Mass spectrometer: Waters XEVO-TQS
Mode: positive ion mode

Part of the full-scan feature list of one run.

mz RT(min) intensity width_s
361.642 1.11 1.3e8 237
457.919 1.11 1.3e8 98
333.475 1.11 1.3e8 237
333.411 1.11 1.3e8 237
333.347 1.11 1.3e8 237
333.283 1.11 1.3e8 237
333.219 1.11 1.3e8 237
333.155 1.11 1.3e8 237
333.091 1.11 1.3e8 237
333.027 1.11 1.3e8 237
332.963 1.11 1.3e8 237
332.899 1.11 1.3e8 237
332.835 1.11 1.3e8 237
332.771 1.11 1.3e8 237
332.707 1.11 1.3e8 237
333.539 1.11 1.3e8 237
359.722 1.11 1.3e8 237
333.667 1.11 1.3e8 234
333.603 1.11 1.3e8 237
331.683 1.16 1.3e8 237
513.801 1.16 7.6e7 92
362.666 1.16 3.1e7 95
513.993 1.21 1.3e8 104
513.929 1.21 1.3e8 101
331.619 1.21 5.7e7 92
170.035 1.27 2.6e7 13
170.291 1.27 2.4e7 13
170.227 1.27 2.3e7 13
170.163 1.27 2.2e7 13
170.099 1.27 2.2e7 16
169.907 1.27 2.2e7 16
169.971 1.27 2.1e7 16
169.715 1.27 1.9e7 13
458.751 1.32 1.2e8 95
458.815 1.32 1.0e8 95
240.266 1.32 2.2e7 92
458.623 1.37 1.3e8 101
334.499 1.37 6.9e7 92
304.924 1.37 2.7e7 221
239.882 1.37 1.8e7 95
305.372 1.42 3.0e7 196
388.144 1.42 2.6e7 98
240.458 1.42 2.1e7 95
457.983 1.48 1.3e8 104
513.993 1.48 1.3e8 104
486.532 1.48 1.3e8 95
304.284 1.48 1.2e8 225
305.052 1.48 2.9e7 199
240.394 1.48 2.2e7 95
514.057 1.53 1.3e8 240
486.340 1.53 1.3e8 95
514.634 1.53 1.3e8 104
486.084 1.53 1.3e8 95
362.218 1.53 6.6e7 95
362.090 1.53 6.0e7 95
362.026 1.53 5.8e7 98
486.917 1.53 5.5e7 95
487.685 1.53 4.1e7 95
487.813 1.53 2.4e7 95
240.138 1.53 2.4e7 95
239.946 1.53 2.1e7 209
362.730 1.53 1.9e7 92
458.687 1.58 1.3e8 95
486.276 1.58 1.3e8 95
361.706 1.58 1.3e8 98
303.964 1.58 1.0e8 225
361.770 1.58 9.3e7 95
459.519 1.58 8.1e7 95
334.179 1.58 7.9e7 215
334.307 1.58 7.7e7 225
334.115 1.58 7.5e7 228
361.834 1.58 7.3e7 98
333.987 1.58 7.2e7 215
334.051 1.58 7.1e7 221
362.282 1.58 6.8e7 95
362.346 1.58 6.8e7 98
362.410 1.58 6.2e7 98
361.962 1.58 5.9e7 98
362.474 1.58 5.9e7 98
362.602 1.58 4.3e7 95
240.010 1.58 2.2e7 95
304.348 1.63 1.1e8 225
304.476 1.63 1.0e8 225
333.795 1.63 9.6e7 212
459.199 1.63 8.8e7 95
304.540 1.63 8.6e7 225
303.772 1.63 6.5e7 228
304.604 1.63 5.9e7 228
304.668 1.63 4.2e7 199
304.796 1.63 2.6e7 225
388.080 1.63 2.4e7 98
459.967 1.63 1.8e7 95
333.731 1.69 1.2e8 231
304.028 1.69 1.1e8 225
359.658 1.69 1.1e8 193
303.900 1.69 9.7e7 228
303.836 1.69 8.5e7 228
305.308 1.69 3.2e7 199
305.436 1.69 2.8e7 225
305.500 1.69 2.5e7 225
334.435 1.74 7.9e7 228
334.243 1.74 7.9e7 215
333.859 1.74 7.7e7 215
334.371 1.74 7.7e7 218
362.538 1.74 5.3e7 98
305.180 1.74 3.1e7 225
304.860 1.74 2.5e7 225
516.362 1.74 2.0e7 95
333.923 1.79 7.0e7 228
240.330 1.79 2.3e7 95
457.983 1.85 1.3e8 104
304.732 1.85 2.6e7 225
388.464 1.85 2.5e7 215
388.592 1.85 2.1e7 92
305.564 1.85 2.0e7 225
387.888 1.85 2.0e7 98
304.220 1.90 1.3e8 228
304.156 1.90 1.2e8 225
304.092 1.90 1.2e8 225
304.412 1.90 1.1e8 228
305.244 1.90 3.1e7 221
333.667 1.95 1.3e8 234
514.057 1.95 1.3e8 240
305.116 1.95 3.0e7 225
388.528 2.00 2.1e7 206
516.490 2.00 1.9e7 92
516.554 2.00 1.8e7 92
361.642 2.11 1.3e8 237
458.047 2.11 1.3e8 104
240.074 2.16 2.2e7 202
304.988 2.27 2.7e7 95
360.938 2.64 1.3e8 237
360.874 2.64 1.3e8 237
360.810 2.64 1.3e8 237
361.578 2.69 1.3e8 237
361.514 2.69 1.3e8 237
333.603 2.69 1.3e8 237
303.708 2.69 4.1e7 101
758.059 2.69 2.5e7 111
757.931 2.69 2.4e7 104
757.867 2.69 2.4e7 104
757.803 2.69 2.3e7 108
757.675 2.69 2.3e7 98
758.827 2.69 2.2e7 82
758.379 2.69 2.1e7 104
758.443 2.69 1.9e7 98
458.367 2.74 1.3e8 240
458.303 2.74 1.3e8 240
458.431 2.74 1.3e8 240
514.377 2.79 1.3e8 376
514.313 2.79 1.3e8 373
514.442 2.79 1.3e8 376
361.642 2.90 1.3e8 237
359.722 2.90 1.3e8 237
514.250 2.90 1.3e8 373
458.431 2.95 1.3e8 240
458.495 3.01 1.3e8 133
458.367 3.01 1.3e8 240
458.239 3.01 1.3e8 240
514.313 3.06 1.3e8 373
140.329 3.27 2.0e7 38
361.642 3.32 1.3e8 237
140.073 3.32 4.0e7 44
140.201 3.32 3.9e7 47
139.817 3.32 3.5e7 41
139.625 3.32 2.6e7 47
359.722 3.37 1.3e8 237
140.009 3.37 4.1e7 41
140.137 3.37 3.9e7 44
139.945 3.37 3.8e7 51
139.753 3.37 3.7e7 47
139.881 3.37 3.6e7 51
140.265 3.37 3.2e7 38
139.689 3.37 3.0e7 47
139.561 3.37 2.1e7 47
181.175 3.37 1.9e7 41
139.113 3.53 8.6e7 9
139.049 3.53 7.6e7 9
138.985 3.53 7.5e7 9
138.792 3.53 6.4e7 9
149.996 3.53 1.9e7 57
361.642 3.59 1.3e8 237
757.995 3.59 2.1e7 104
758.123 3.59 2.1e7 104
758.571 3.59 1.8e7 101
758.315 3.59 1.8e7 76
758.699 3.59 1.8e7 98
150.253 3.59 1.8e7 57
514.377 3.64 1.3e8 376
758.955 3.64 2.0e7 85
758.891 3.64 2.0e7 98
757.739 3.64 2.0e7 111
757.611 3.64 1.9e7 111
758.187 3.64 1.9e7 111
757.547 3.64 1.8e7 111
334.564 4.27 8.4e7 28
334.628 4.27 7.5e7 13
334.692 4.27 7.2e7 13
334.756 4.27 7.1e7 13
334.820 4.27 7.0e7 13
334.884 4.27 7.0e7 16
430.457 4.27 2.6e7 25
178.870 4.27 2.1e7 13
178.806 4.27 1.8e7 19
361.514 4.38 1.3e8 237
361.002 4.38 1.3e8 237
360.938 4.38 1.3e8 237
360.874 4.38 1.3e8 237
360.810 4.38 1.3e8 237
360.746 4.38 1.3e8 237
333.603 4.38 1.3e8 237
361.578 4.43 1.3e8 237
139.945 4.43 4.5e7 35
139.817 4.43 4.5e7 35
139.561 4.43 2.6e7 35
180.791 4.43 2.1e7 38
140.073 4.48 4.2e7 35
140.265 4.48 3.5e7 38
139.625 4.48 3.3e7 35
180.983 4.48 2.2e7 38
180.727 4.48 1.9e7 35
140.009 4.53 4.8e7 35
140.137 4.53 4.3e7 35
140.201 4.53 3.7e7 35
181.047 4.53 2.2e7 38
180.919 4.53 2.1e7 38
140.329 4.53 2.0e7 38
181.239 4.53 2.0e7 35
139.881 4.59 4.5e7 38
139.689 4.59 3.7e7 35
181.111 4.59 2.2e7 38
180.855 4.59 2.2e7 38
181.175 4.59 1.9e7 38
268.434 4.80 1.3e8 35
268.498 4.80 1.3e8 35
268.562 4.80 1.3e8 35
514.762 4.80 1.3e8 38
515.274 4.80 1.3e8 28
515.210 4.80 1.3e8 28
515.146 4.80 1.3e8 32
515.082 4.80 1.3e8 32
515.018 4.80 1.3e8 32
514.954 4.80 1.3e8 32
514.890 4.80 1.3e8 32
514.826 4.80 1.3e8 35
514.313 4.80 1.3e8 373
514.377 4.80 1.3e8 376
514.698 4.80 1.3e8 165
514.634 4.80 1.3e8 221
514.569 4.80 1.3e8 370
104.796 4.80 1.3e8 19
514.506 4.80 1.3e8 376
514.442 4.80 1.3e8 376
104.732 4.80 1.3e8 19
105.244 4.80 1.3e8 19
104.668 4.80 1.2e8 19
105.308 4.80 9.6e7 19
104.604 4.80 9.1e7 19
104.540 4.80 7.1e7 19
105.372 4.80 4.2e7 19
678.946 4.85 1.3e8 22
679.010 4.85 1.3e8 19
679.074 4.85 1.3e8 19
679.138 4.85 1.3e8 19
679.202 4.85 1.3e8 19
679.266 4.85 1.3e8 19
679.330 4.85 1.3e8 16
433.402 4.85 1.3e8 16
433.338 4.85 1.3e8 19
433.274 4.85 1.3e8 22
432.378 4.85 1.3e8 22
432.314 4.85 1.3e8 19
678.882 4.85 1.3e8 22
678.306 4.85 1.3e8 19
678.370 4.85 1.3e8 19
678.434 4.85 1.3e8 22
678.498 4.85 1.3e8 22
678.562 4.85 1.3e8 22
678.626 4.85 1.3e8 22
678.690 4.85 1.3e8 22
678.754 4.85 1.3e8 22
678.818 4.85 1.3e8 22
760.939 4.85 1.3e8 19
678.242 4.85 1.3e8 19
760.811 4.85 1.3e8 19
760.747 4.85 1.3e8 22
760.683 4.85 1.3e8 22
760.619 4.85 1.3e8 19
760.555 4.85 1.3e8 19
760.491 4.85 1.3e8 19
760.427 4.85 1.3e8 19
760.363 4.85 1.3e8 19
760.299 4.85 1.3e8 19
760.235 4.85 1.3e8 19
269.458 4.85 1.3e8 19
760.875 4.85 1.3e8 19
761.003 4.85 1.3e8 19
761.323 4.85 1.3e8 16
761.259 4.85 1.3e8 19
761.195 4.85 1.3e8 19
761.131 4.85 1.3e8 19
186.553 4.85 1.3e8 22
187.321 4.85 1.3e8 22
761.067 4.85 1.3e8 19
351.016 4.85 1.3e8 19
350.952 4.85 1.3e8 19
350.888 4.85 1.3e8 19
597.271 4.85 1.3e8 19
597.335 4.85 1.3e8 19
597.399 4.85 1.3e8 16
596.503 4.85 1.3e8 22
843.827 4.85 1.3e8 13
596.439 4.85 1.3e8 22
596.375 4.85 1.3e8 22
105.180 4.85 1.3e8 19
515.914 4.85 1.3e8 16
515.786 4.85 1.3e8 19
515.722 4.85 1.3e8 19
515.658 4.85 1.3e8 22
515.594 4.85 1.3e8 22
515.466 4.85 1.3e8 25
105.116 4.85 1.3e8 22
515.402 4.85 1.3e8 25
105.052 4.85 1.3e8 22
515.530 4.85 1.3e8 22
597.207 4.85 1.3e8 19
843.379 4.85 1.3e8 13
596.631 4.85 1.3e8 22
843.443 4.85 1.3e8 13
596.695 4.85 1.3e8 22
842.931 4.85 1.3e8 19
596.759 4.85 1.3e8 22
842.867 4.85 1.3e8 19
842.803 4.85 1.3e8 19
596.823 4.85 1.3e8 22
842.739 4.85 1.3e8 19
842.675 4.85 1.3e8 19
843.507 4.85 1.3e8 13
597.143 4.85 1.3e8 22
842.611 4.85 1.3e8 19
842.547 4.85 1.3e8 19
596.951 4.85 1.3e8 22
843.571 4.85 1.3e8 13
596.567 4.85 1.3e8 22
842.483 4.85 1.3e8 19
843.635 4.85 1.3e8 13
597.015 4.85 1.3e8 22
842.419 4.85 1.3e8 19
597.079 4.85 1.3e8 22
842.355 4.85 1.3e8 19
842.291 4.85 1.3e8 19
842.227 4.85 1.3e8 19
596.887 4.85 1.3e8 22
842.995 4.85 1.3e8 19
596.247 4.85 1.3e8 19
515.338 4.85 1.3e8 28
104.860 4.85 1.3e8 22
596.311 4.85 1.3e8 19
104.924 4.85 1.3e8 22
104.988 4.85 1.3e8 22
843.699 4.85 1.3e8 13
760.171 4.85 1.3e8 16
843.763 4.85 1.3e8 13
350.760 4.85 1.3e8 19
351.144 4.85 1.3e8 16
515.850 4.85 1.3e8 16
597.463 4.85 1.3e8 16
350.824 4.85 1.3e8 19
269.522 4.85 1.3e8 16
351.080 4.85 1.3e8 19
679.394 4.85 1.3e8 16
350.695 4.85 1.3e8 19
516.042 4.85 1.3e8 16
761.387 4.85 1.3e8 16
842.099 4.85 1.3e8 13
515.978 4.85 1.3e8 16
516.106 4.85 1.3e8 16
350.631 4.85 1.3e8 19
679.458 4.85 1.3e8 16
433.466 4.85 1.3e8 16
761.451 4.85 1.3e8 16
186.489 4.85 1.3e8 19
350.567 4.85 1.3e8 16
843.891 4.85 1.3e8 13
597.527 4.85 1.3e8 16
761.579 4.85 1.3e8 13
187.385 4.85 1.3e8 16
678.178 4.85 1.3e8 16
351.208 4.85 1.3e8 16
761.515 4.85 1.3e8 13
269.970 4.85 1.3e8 16
679.522 4.85 1.2e8 16
679.650 4.85 1.2e8 16
761.643 4.85 1.2e8 13
269.842 4.85 1.2e8 16
269.906 4.85 1.2e8 16
270.034 4.85 1.2e8 16
597.591 4.85 1.2e8 16
679.586 4.85 1.2e8 16
270.098 4.85 1.2e8 16
